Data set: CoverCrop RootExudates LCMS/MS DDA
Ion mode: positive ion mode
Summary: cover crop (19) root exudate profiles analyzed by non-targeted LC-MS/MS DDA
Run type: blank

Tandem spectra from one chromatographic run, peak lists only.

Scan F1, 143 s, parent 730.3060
138.132 62
243.148 144
281.114 141
403.132 65
404.189 383
404.202 104
416.138 62
550.250 68
584.974 71
585.071 93
608.771 68
622.704 85
649.138 85
671.761 71
694.279 85
698.016 62
699.546 73
712.312 951
713.151 73
713.283 116
713.316 437
730.311 1000

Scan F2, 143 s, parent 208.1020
84.958 339
84.964 309
87.043 93
87.049 47
91.052 73
91.058 53
93.069 40
97.032 47
103.054 74
106.073 45
107.072 73
120.953 56
121.065 733
122.098 1000
123.095 50
123.109 48
132.083 42
148.118 110
150.098 48
162.131 83

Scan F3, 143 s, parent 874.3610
226.145 45
226.161 33
228.157 13
244.156 10
262.160 10
388.193 10
453.131 10
474.240 16
548.249 11
550.240 11
611.124 10
611.444 11
612.046 17
648.216 12
679.948 11
744.169 30
768.289 13
834.802 21
856.349 31
857.344 13
857.360 33
874.358 1000

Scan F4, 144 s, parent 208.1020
84.960 1000
91.052 73
93.073 52
121.065 729
121.091 79
122.095 326
122.103 122
148.074 44
148.107 60
148.115 102
150.092 60
162.132 93

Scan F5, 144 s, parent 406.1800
81.037 43
96.043 57
112.113 70
144.067 46
146.088 54
178.122 147
188.009 48
191.969 59
223.013 47
226.145 208
226.154 187
228.161 74
229.169 46
233.078 45
244.158 1000
245.169 59
262.166 183
388.200 573
389.125 46
389.213 78

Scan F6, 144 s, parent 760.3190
97.038 29
128.068 43
149.053 22
149.155 23
198.153 44
214.146 145
232.155 167
247.049 40
247.084 25
364.204 61
514.037 20
526.153 20
546.643 45
597.243 34
598.002 92
610.296 30
628.287 24
715.164 20
742.320 421
743.304 90
743.330 86
760.320 1000

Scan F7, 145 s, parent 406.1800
112.113 49
142.053 43
178.121 287
208.133 63
212.166 48
226.147 171
228.160 52
242.135 92
242.145 74
244.156 1000
245.163 79
262.165 156
388.199 596
389.197 80

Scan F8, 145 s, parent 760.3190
214.130 22
214.143 175
215.145 24
232.152 159
232.168 61
344.290 25
364.193 49
444.139 29
512.073 38
539.067 24
594.381 35
603.553 26
613.560 25
628.287 57
648.330 35
727.866 22
742.318 534
743.321 89
743.338 178
760.321 1000

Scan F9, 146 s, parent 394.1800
182.056 46
226.144 169
226.153 115
244.157 1000
245.154 57
245.164 47
262.177 76
277.173 55
293.077 126
358.185 64
376.205 295
377.210 60

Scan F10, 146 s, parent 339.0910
132.064 50
135.046 74
147.044 92
147.052 57
160.065 59
163.039 240
163.049 104
174.056 1000
175.056 124
206.083 74
222.993 44
223.191 48

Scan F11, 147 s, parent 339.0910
147.047 127
163.040 274
163.049 71
174.056 1000
175.056 96
198.088 46
206.079 88

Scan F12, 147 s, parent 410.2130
96.047 43
114.023 55
118.085 352
118.093 334
120.870 45
147.043 428
147.056 140
148.051 48
161.093 46
231.116 65
259.078 48
259.100 46
275.148 129
275.168 170
276.147 48
293.162 1000
294.151 45
294.166 79
301.139 61
346.185 84
351.211 45
353.090 51

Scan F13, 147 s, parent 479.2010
84.051 119
126.055 134
138.051 213
138.058 130
144.061 207
168.069 234
168.081 76
178.122 223
186.082 396
204.087 264
222.116 215
223.134 153
226.163 79
240.127 299
258.135 1000
259.139 88
259.149 115
276.145 738
277.166 76
280.064 146
461.231 112
479.207 139

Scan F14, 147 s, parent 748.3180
226.148 78
244.157 327
263.172 57
509.842 56
577.268 41
602.767 49
632.246 68
730.316 1000
731.312 301
731.339 195
748.326 825

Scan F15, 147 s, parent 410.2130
118.085 138
119.098 100
147.048 427
148.053 53
216.103 89
275.156 180
293.162 1000
294.163 41
320.082 61

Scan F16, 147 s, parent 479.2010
115.045 91
126.058 320
133.072 84
138.052 500
138.064 154
158.049 320
168.061 101
186.075 142
204.073 103
204.088 446
204.102 85
217.104 187
222.119 91
240.120 314
240.131 104
258.131 654
258.143 245
259.133 131
276.147 1000
276.164 215
277.144 164
461.224 100

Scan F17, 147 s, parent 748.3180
226.145 90
244.156 256
245.165 84
262.158 50
406.209 132
474.211 49
616.045 45
703.044 44
730.316 1000
731.316 249
748.326 967

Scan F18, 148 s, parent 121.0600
65.043 50
66.028 67
66.051 75
67.044 61
77.039 1000
78.047 217
79.053 733
79.062 111
80.045 81
91.053 188
91.056 89
92.056 78
93.035 50
93.063 82
93.071 116
94.063 50
95.075 67
106.065 837
106.071 814
107.073 362
107.080 105
118.066 58

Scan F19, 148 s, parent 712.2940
226.151 25
228.158 18
244.148 46
244.159 73
262.165 17
289.145 27
385.033 36
452.176 24
476.768 18
481.987 18
532.152 18
550.248 36
550.266 51
551.245 32
577.181 27
596.150 23
601.216 41
615.127 17
669.185 24
694.311 31
695.216 18
712.305 1000

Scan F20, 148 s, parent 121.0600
65.044 77
77.037 632
77.041 211
79.056 1000
80.053 55
81.029 50
81.070 58
91.040 50
91.051 226
92.047 99
93.052 212
93.067 55
93.073 79
94.064 74
102.042 77
103.055 105
106.062 433
106.068 443
107.075 74

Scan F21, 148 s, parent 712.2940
100.112 240
127.076 373
178.126 267
203.034 400
226.009 240
226.146 293
244.154 1000
262.166 280
280.160 373
392.056 507
428.224 253
471.137 373
507.095 240
518.081 267
519.096 333
535.060 253
541.118 293
550.257 320
627.210 360
638.137 293
671.126 280
676.249 373

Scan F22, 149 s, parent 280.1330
130.037 60
136.069 61
147.044 41
147.054 47
148.070 75
155.022 51
160.078 59
162.024 70
162.117 42
163.040 69
174.054 112
174.061 78
181.085 44
195.107 54
201.047 274
202.051 1000
203.051 57
216.139 46
244.060 46

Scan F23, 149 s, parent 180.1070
106.068 92
120.081 179
121.088 378
131.077 96
132.084 72
134.094 64
134.102 45
146.097 1000
147.106 456
162.128 924
163.134 125

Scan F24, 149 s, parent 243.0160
91.054 86
98.059 58
105.044 54
120.052 247
120.059 1000
136.062 41
136.079 50
142.999 61
198.971 222
198.984 187
200.111 42
225.110 44
226.153 43

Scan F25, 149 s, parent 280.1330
102.018 88
111.995 53
121.070 108
124.021 49
129.080 65
136.064 61
147.045 65
150.099 63
151.008 47
151.045 53
155.080 82
162.137 55
163.043 139
169.912 69
174.048 63
174.060 218
177.974 68
201.046 342
202.051 1000
216.098 47
239.106 96
280.129 75

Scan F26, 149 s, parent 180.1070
120.082 212
121.089 499
122.096 45
132.079 62
134.096 50
146.097 905
147.104 387
162.129 1000
163.130 71

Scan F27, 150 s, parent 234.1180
71.019 199
120.080 176
121.090 609
136.974 133
145.090 217
146.100 318
147.104 139
152.070 647
158.096 138
159.104 558
160.112 1000
162.122 240
162.129 234
162.140 318
172.114 327
173.120 240
174.126 174
174.135 173
188.146 370
198.132 222
199.065 150
216.145 387

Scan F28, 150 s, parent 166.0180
77.039 117
84.960 1000
84.965 580
91.054 49
93.070 53
103.058 49
121.029 47
131.005 50
133.093 91
148.035 43
149.024 61

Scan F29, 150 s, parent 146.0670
62.989 42
79.059 93
91.054 140
92.052 73
101.040 146
103.057 173
105.964 56
106.065 86
115.050 55
128.049 115
128.064 42
130.057 71
130.066 454
130.072 216
131.075 1000
132.067 80
132.077 100

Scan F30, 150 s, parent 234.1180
106.066 161
110.075 158
119.037 170
120.081 187
121.087 373
121.094 250
134.058 208
134.068 230
146.105 276
152.070 189
159.106 556
160.111 1000
160.121 246
162.128 960
163.142 164
172.113 533
173.128 282
174.136 322
188.143 226
189.147 177
216.130 180
216.143 186

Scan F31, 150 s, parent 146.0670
65.038 56
77.048 84
78.044 47
80.965 42
89.038 58
91.055 42
101.039 102
103.051 42
104.012 42
106.062 51
115.050 44
117.058 86
117.077 70
120.079 70
128.047 158
128.062 230
130.065 465
130.075 121
131.062 155
131.073 1000
132.075 65
144.079 60

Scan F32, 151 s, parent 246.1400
72.046 40
84.045 48
91.053 48
99.045 430
120.058 879
121.065 49
128.069 50
128.075 74
146.082 121
200.974 241
228.161 1000
229.167 108

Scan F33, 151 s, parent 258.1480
79.055 70
96.082 201
97.067 102
100.079 181
104.111 44
112.076 54
114.090 1000
114.098 911
133.004 54
153.020 61
159.056 73
178.119 117
178.128 92
196.056 43
200.118 81
206.118 172
213.001 81
213.162 117
240.160 93

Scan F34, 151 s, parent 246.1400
91.056 68
99.046 322
112.113 47
119.048 61
120.058 1000
121.061 74
128.071 148
146.081 218
200.976 313
210.153 49
228.161 967
229.170 79

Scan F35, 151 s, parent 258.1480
71.052 49
81.036 66
85.054 66
96.081 166
97.029 62
100.073 107
100.081 172
111.049 148
112.116 51
114.093 1000
115.094 63
124.085 61
128.072 59
141.072 48
146.107 65
147.059 144
148.119 48
162.125 58
178.122 84
200.037 55
213.158 66
241.064 52

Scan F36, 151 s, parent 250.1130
106.067 1000
108.044 141
108.051 134
121.087 330
132.045 964
149.901 115
150.054 233
150.063 155
160.112 285
161.119 151
162.129 803
164.106 195
175.052 91
175.066 90
186.122 243
186.131 199
186.137 117
187.131 101
204.135 208
204.144 310
214.120 123
232.135 124

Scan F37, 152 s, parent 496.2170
206.116 51
214.145 1000
215.147 116
232.157 281
233.156 40
346.182 89
478.230 531
479.238 55

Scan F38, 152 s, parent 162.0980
77.038 70
80.027 96
80.050 514
80.057 347
81.056 63
83.091 65
91.053 81
91.063 157
105.036 91
105.059 70
105.072 59
119.041 57
120.084 186
121.090 586
131.073 197
132.081 231
133.090 55
145.076 59
146.099 1000
147.097 78
147.104 125
147.114 114

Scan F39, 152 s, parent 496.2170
214.145 1000
215.149 132
232.155 413
233.165 47
346.179 50
346.195 59
478.229 418
479.235 119

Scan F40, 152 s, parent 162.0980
77.037 191
77.044 83
78.034 83
79.059 143
80.049 285
80.053 379
83.085 109
91.055 160
94.066 79
120.063 69
120.090 69
121.092 453
131.079 229
132.081 76
132.091 88
134.102 100
145.081 81
146.076 69
146.096 1000
146.106 315
147.103 282
160.115 89

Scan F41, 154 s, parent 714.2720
115.044 39
214.143 176
232.153 173
232.165 72
696.271 922
697.270 209
697.301 80
714.281 1000

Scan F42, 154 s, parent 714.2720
214.141 219
214.157 61
232.152 181
696.272 903
697.274 450
697.301 90
698.277 36
714.279 1000

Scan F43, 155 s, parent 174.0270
77.039 65
91.054 157
92.057 71
98.953 65
102.035 359
102.041 199
116.056 60
117.055 76
128.068 106
129.035 163
130.031 1000
131.064 74
131.076 416
133.026 60
136.076 57
147.047 245
147.052 73
147.090 117
157.087 93
158.095 233
158.100 142
160.033 79

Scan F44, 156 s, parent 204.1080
120.080 49
121.090 106
145.087 59
145.096 46
146.096 247
147.106 102
160.112 509
160.118 210
161.118 70
162.128 1000
163.129 78
163.139 44

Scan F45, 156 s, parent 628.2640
97.031 120
133.048 109
151.042 116
214.139 329
214.149 468
215.144 305
228.130 156
229.082 330
232.155 399
233.158 192
244.155 189
295.104 138
346.197 406
357.124 105
410.418 181
464.235 102
479.228 138
570.673 181
610.265 1000
610.289 895
610.943 200
611.276 399

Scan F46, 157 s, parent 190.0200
80.949 58
89.042 70
116.049 455
131.057 55
132.085 50
136.069 44
144.044 1000
145.041 100
145.048 126
145.067 49
146.062 77
146.101 64
147.091 52
147.099 48
172.054 60
173.076 83

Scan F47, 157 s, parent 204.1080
121.090 146
145.096 42
146.097 252
147.103 120
160.114 785
162.128 1000
163.131 97

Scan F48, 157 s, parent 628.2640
196.134 191
205.065 81
211.132 76
214.144 542
232.152 302
244.152 83
267.026 69
295.015 90
331.114 87
339.963 69
346.194 130
347.826 69
351.067 69
360.144 63
416.981 63
530.202 63
600.564 87
605.618 78
610.272 1000
610.299 276
611.264 94
611.293 152

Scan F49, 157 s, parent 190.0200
80.949 78
89.047 41
100.945 52
116.051 289
117.048 51
122.096 45
128.056 62
131.059 43
131.067 70
132.074 45
144.047 1000
145.053 108
149.111 53
157.091 58
162.052 43
169.019 46
172.045 76

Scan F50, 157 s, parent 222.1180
121.089 160
146.097 68
160.113 195
162.128 1000
163.133 52
164.108 189
204.139 70

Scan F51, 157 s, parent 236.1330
91.056 104
97.065 220
108.045 73
115.076 233
121.083 74
121.090 225
122.098 980
134.094 112
136.038 263
136.043 98
148.115 90
160.109 89
162.128 1000
163.130 140
174.130 80
176.107 59
190.121 75
190.130 119
190.168 116
200.144 119
200.152 79
218.156 259

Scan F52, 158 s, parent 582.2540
83.053 140
157.054 401
178.123 218
208.132 156
208.149 164
214.145 300
226.139 152
228.158 199
232.154 152
262.162 164
303.049 253
364.002 183
388.190 270
402.210 210
546.255 464
562.225 234
564.242 555
564.264 1000
565.236 556
565.264 468
565.280 512
582.261 928

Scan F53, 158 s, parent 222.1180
121.089 160
146.098 59
147.103 47
160.112 237
162.128 1000
163.132 57
164.109 227
204.139 82

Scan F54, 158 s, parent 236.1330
91.055 126
92.051 86
97.066 155
115.075 193
120.963 92
121.084 206
121.090 184
122.091 318
122.098 786
123.100 103
135.016 99
135.103 98
136.037 258
136.046 204
160.115 180
162.130 1000
175.102 217
185.122 108
190.127 133
200.117 179
200.145 113
218.151 302

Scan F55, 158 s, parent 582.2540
178.124 431
179.129 141
181.052 147
187.065 110
190.122 119
208.134 161
214.051 141
214.145 228
226.141 199
226.153 208
232.151 128
244.152 212
337.224 119
378.167 125
388.210 208
402.223 238
442.050 150
547.267 138
564.227 363
564.272 1000
565.236 150
565.267 196

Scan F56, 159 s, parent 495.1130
114.066 87
143.009 85
187.029 138
201.044 118
213.004 224
231.019 329
231.060 101
235.116 71
245.030 1000
245.045 244
247.154 74
263.133 64
289.054 98
289.079 113
321.083 361
343.040 117
399.021 76
401.078 74
419.082 133
420.087 136
466.216 76
478.223 200

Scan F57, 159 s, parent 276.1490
91.057 60
96.043 64
97.031 217
98.064 79
99.044 123
99.051 78
108.045 323
110.977 62
114.103 60
117.052 179
119.050 215
127.041 66
140.069 109
147.044 1000
174.078 85
194.100 51
222.149 120
226.147 191
240.156 95
240.170 53
258.165 243
259.117 89

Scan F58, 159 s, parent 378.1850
86.097 71
91.059 65
96.045 112
128.075 106
146.088 71
188.093 73
195.055 69
210.150 71
210.158 96
228.158 1000
229.159 160
246.173 89
247.079 83
259.090 67
269.096 71
296.925 94
297.089 119
321.153 69
333.150 75
360.199 185
360.209 573
361.198 75

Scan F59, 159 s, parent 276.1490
96.052 87
98.058 51
98.063 85
99.041 79
108.044 174
112.120 45
113.059 51
114.102 86
117.055 85
119.048 64
134.081 71
147.044 1000
178.129 49
194.107 53
216.158 55
216.169 49
218.114 71
219.128 59
222.151 47
226.145 124
240.169 53
258.170 354

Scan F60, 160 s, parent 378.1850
116.074 60
119.090 42
146.083 46
210.147 166
228.159 1000
229.167 107
265.093 45
360.199 226
361.207 118
378.188 44

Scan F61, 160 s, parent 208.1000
81.074 90
84.961 1000
108.043 51
111.098 53
120.085 67
120.953 78
121.089 50
121.096 54
127.050 101
135.103 48
136.110 46
136.123 69
146.104 44
147.101 42
149.066 41
162.090 151
162.121 98
162.129 185
163.126 41

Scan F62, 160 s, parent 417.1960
145.010 40
157.109 120
205.122 40
214.117 65
220.069 40
228.055 48
231.046 75
249.158 47
255.164 351
255.176 1000
256.172 81
256.190 133
257.009 40
269.100 47
278.017 51
295.172 68
301.033 40
330.216 71
359.184 63
417.198 53

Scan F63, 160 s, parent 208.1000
81.048 44
84.960 1000
103.055 42
108.043 48
121.088 75
122.102 58
127.056 58
146.097 78
147.107 56
148.110 41
149.128 54
162.127 141
